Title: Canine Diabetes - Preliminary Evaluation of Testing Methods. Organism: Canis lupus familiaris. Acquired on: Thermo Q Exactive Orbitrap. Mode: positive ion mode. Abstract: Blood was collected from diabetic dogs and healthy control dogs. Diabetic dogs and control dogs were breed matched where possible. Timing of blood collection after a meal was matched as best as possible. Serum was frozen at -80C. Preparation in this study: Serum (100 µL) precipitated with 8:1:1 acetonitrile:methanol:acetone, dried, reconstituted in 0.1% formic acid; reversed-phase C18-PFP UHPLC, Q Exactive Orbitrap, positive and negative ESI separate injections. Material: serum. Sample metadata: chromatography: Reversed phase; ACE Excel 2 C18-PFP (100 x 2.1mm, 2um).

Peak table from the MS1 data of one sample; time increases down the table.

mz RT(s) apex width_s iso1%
81.0447 934 3.4e5 2 -
91.0081 934 3.1e5 1 -
91.0083 935 3.1e5 1 -
70.9910 935 1.9e5 12 -
81.0447 936 3.9e5 2 -
89.0081 937 4.8e5 6 -
89.5066 937 4.3e5 7 -
91.0082 937 3.0e5 1 -
81.5204 938 2.2e5 2 -
91.0082 938 3.1e5 2 -
74.0600 938 4.2e5 10 -
110.9893 939 3.2e5 7 -
91.0083 940 3.1e5 3 -
554.1746 940 9.2e5 3 52
371.1001 940 3.0e5 3 -
519.1379 940 1.9e5 3 51
89.5066 940 3.9e5 1 -
92.5031 940 3.3e5 7 -
81.5204 940 2.1e5 2 -
559.1301 940 2.1e5 3 52
81.0447 940 4.1e5 7 -
89.0080 941 4.5e5 1 -
87.0916 941 1.9e5 2 -
89.0081 942 4.0e5 1 -
89.5066 942 3.9e5 1 -
81.5203 942 1.8e5 1 -
436.2303 942 2.0e5 90 -
91.0083 942 3.0e5 2 -
92.5031 942 2.8e5 2 -
100.5100 943 9.7e5 262 -
81.5203 943 1.8e5 2 -
123.0790 944 2.2e5 3 -
108.0683 944 1.8e5 8 -
89.0081 944 4.0e5 2 -
89.5065 944 4.4e5 1 -
783.5707 944 4.0e5 106 -
81.0447 945 4.4e5 8 -
91.0081 945 3.4e5 2 -
110.0234 945 2.7e5 99 -
111.0534 946 2.2e5 2 -
270.2784 946 1.9e5 3 20
89.0081 946 4.8e5 3 -
81.5204 946 2.1e5 4 -
89.5066 947 4.3e5 3 -
110.9890 947 3.0e5 16 -
367.1881 947 2.0e5 3 -
784.5778 948 1.7e5 119 -
127.1115 948 4.8e5 3 -
427.2443 948 4.0e5 2 27
422.2895 948 3.8e5 3 29
92.5031 948 3.2e5 10 -
405.2625 949 3.2e5 2 31
70.9910 949 1.7e5 2 -
89.5071 949 3.7e5 1 -
81.5204 950 1.7e5 1 -
369.3505 951 4.2e5 120 -
400.3410 951 1.8e5 6 38
70.9910 952 1.7e5 1 -
91.0084 953 3.2e5 4 -
81.5204 953 1.9e5 2 -
81.0447 953 3.2e5 2 -
92.5031 954 3.0e5 3 -
91.0083 954 3.4e5 4 -
89.5066 954 4.2e5 1 -
70.9910 955 1.8e5 2 -
782.5668 956 8.4e5 93 -
352.1770 956 5.1e5 3 24
81.0447 956 4.1e5 1 -
89.5066 956 3.8e5 2 -
89.0080 956 4.6e5 2 -
90.5043 956 4.2e5 204 -
81.5203 956 2.0e5 2 -
780.5522 957 8.8e5 51 48
435.2316 957 1.0e6 91 -
305.2465 958 3.4e5 3 21
452.2391 958 2.2e5 20 -
361.1659 958 2.3e5 3 -
91.0083 959 3.4e5 2 -
89.0081 960 4.2e5 4 -
256.2626 960 9.5e5 3 17
81.5204 960 1.8e5 4 -
92.5031 960 3.1e5 8 -
70.9910 961 2.0e5 5 -
315.2520 961 5.4e5 4 19
113.0705 962 1.2e6 3 5
140.0816 962 4.4e5 3 -
89.5066 962 4.1e5 7 -
108.0683 962 1.9e5 3 -
89.0080 962 4.3e5 1 -
87.0553 962 2.2e5 15 -
426.3566 963 3.1e5 6 32
81.0447 964 4.4e5 9 -
255.6446 964 2.4e5 4 -
87.0916 964 2.1e5 1 -
111.0540 964 1.8e5 2 -
91.0083 965 3.5e5 4 -
92.5031 965 3.1e5 2 -
89.0081 966 4.3e5 4 -
81.5204 966 1.8e5 3 -
422.7617 966 1.7e5 25 -
282.2782 966 2.7e5 3 28
114.0163 966 1.1e6 231 -
91.0083 966 3.4e5 3 -
421.7630 967 3.1e5 44 -
128.0817 967 2.8e5 4 -
153.1132 967 1.8e5 2 -
127.1115 968 4.8e5 3 -
433.7630 968 2.9e5 42 -
128.1181 968 4.6e5 2 -
87.0916 968 2.4e5 6 -
81.5204 968 1.8e5 3 -
74.0600 968 4.1e5 11 -
89.0080 969 4.1e5 2 -
81.5204 970 1.8e5 3 -
122.0710 970 4.1e5 16 -
108.0683 970 1.8e5 2 -
89.5065 970 3.9e5 1 -
84.0637 971 5.9e5 32 -
92.5031 971 3.2e5 13 -
89.0081 972 4.0e5 5 -
70.9910 972 1.9e5 4 -
91.0084 972 3.5e5 5 -
89.5066 973 3.5e5 1 -
81.5204 973 1.7e5 1 -
281.2466 973 3.6e5 3 -
802.5341 973 1.8e5 5 51
90.9766 973 1.8e5 57 -
808.5808 974 1.2e6 13 51
832.5809 974 8.2e5 5 51
81.0447 974 4.9e5 5 -
89.5066 974 3.5e5 2 -
111.0912 975 3.5e5 81 -
81.5204 975 1.8e5 3 -
118.0279 975 3.0e5 207 -
70.9910 975 2.0e5 4 -
89.5066 976 4.0e5 1 -
81.0447 977 2.9e5 1 -
89.5066 977 3.5e5 2 -
103.0864 978 6.0e5 8 5
70.9910 978 1.8e5 2 -
91.0084 978 3.9e5 8 -
89.0081 979 4.3e5 2 -
423.2494 979 2.7e5 7 -
89.0081 980 4.4e5 6 -
70.9909 980 1.8e5 2 -
269.2255 980 8.8e5 3 23
126.1024 981 4.0e5 13 -
110.0714 981 1.4e6 12 -
113.0705 981 1.2e6 6 -
140.0816 981 5.2e5 3 -
123.0789 981 2.6e5 3 -
163.0974 981 2.1e5 7 -
89.5066 983 3.7e5 3 -
70.9910 983 1.9e5 2 -
74.0600 984 3.8e5 4 -
433.7633 984 2.6e5 45 -
101.0344 984 2.1e5 2 -
81.5204 984 1.9e5 2 -
89.5066 984 3.2e5 1 -
110.9908 985 2.6e5 2 -
99.0552 985 8.1e5 9 -
81.0447 985 4.9e5 4 -
87.0553 985 2.6e5 3 -
81.5204 985 1.8e5 2 -
92.5031 986 3.2e5 11 -
70.9909 986 1.8e5 2 -
84.0637 986 6.1e5 14 -
89.0081 986 4.1e5 1 -
81.5203 986 1.9e5 1 -
112.0865 987 1.9e5 31 -
108.0683 987 1.8e5 2 -
91.0083 987 3.7e5 1 -
89.0080 988 3.2e5 2 -
89.5066 989 3.7e5 5 -
81.5204 990 1.9e5 9 -
70.9909 990 1.8e5 1 -
81.0447 991 3.5e5 4 -
92.5031 991 2.9e5 6 -
70.9910 992 1.7e5 3 -
89.0081 993 3.7e5 5 -
70.9909 993 1.7e5 1 -
110.9889 994 3.3e5 38 -
89.0080 995 3.5e5 1 -
89.0080 995 3.8e5 2 -
111.0507 997 3.3e5 106 -
81.5203 997 1.9e5 2 -
285.6445 997 2.4e5 6 32
81.0447 997 3.4e5 5 -
91.0083 997 3.3e5 7 -
149.0227 997 2.4e5 6 -
70.9910 998 2.0e5 4 -
89.5066 998 3.8e5 8 -
91.0082 999 3.3e5 1 -
92.5031 1000 3.2e5 4 -
89.5066 1000 4.6e5 7 -
113.0705 1001 3.2e5 1 -
85.0760 1001 5.0e5 1 -
628.1933 1001 6.9e5 3 64
89.0080 1002 3.7e5 2 -
85.0760 1002 3.8e5 1 -
